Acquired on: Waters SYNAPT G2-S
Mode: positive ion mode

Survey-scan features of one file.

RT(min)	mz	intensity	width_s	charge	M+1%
6.76	219.058	3.3e2	2	-	-
6.76	200.151	2.7e2	1	-	-
6.76	163.041	2.4e2	2	-	-
6.77	284.242	2.8e2	5	-	-
6.77	317.057	2.6e2	1	-	-
6.78	413.273	3.3e2	3	-	-
6.79	104.009	3.3e2	2	-	-
6.81	84.960	5.5e2	5	-	-
6.82	195.915	2.8e2	2	-	-
6.82	415.264	3.4e2	1	-	-
6.83	194.121	3.7e2	1	-	-
6.83	251.128	2.4e2	3	-	-
6.83	100.957	2.8e2	1	-	-
6.84	158.098	3.3e2	5	-	-
6.85	197.131	2.3e2	6	-	-
6.85	157.084	2.5e2	6	-	-
6.85	151.924	2.4e2	2	-	-
6.86	293.114	3.2e2	4	-	-
6.86	281.106	2.5e2	1	-	-
6.87	230.893	3.1e2	4	-	-
6.87	317.055	2.7e2	2	-	-
6.88	281.102	2.4e2	2	-	-
6.89	219.058	3.0e2	5	-	-
6.89	190.935	2.8e2	1	-	-
6.90	295.093	3.0e2	3	-	-
6.90	161.098	2.5e2	7	-	-
6.93	284.241	4.7e2	3	-	-
6.94	277.101	2.6e2	3	-	-
6.94	190.938	2.4e2	4	-	-
6.95	497.244	4.3e2	4	-	-
6.95	156.044	2.9e2	2	-	-
6.95	102.013	2.8e2	1	-	-
6.95	482.271	2.4e2	2	-	-
6.95	317.053	2.3e2	4	-	-
6.96	477.317	3.3e2	4	-	-
6.96	460.291	2.9e2	4	-	-
6.97	177.130	3.4e2	1	-	-
6.97	200.147	3.1e2	10	-	-
6.98	216.130	4.1e2	2	-	-
6.98	192.162	3.9e2	3	-	-
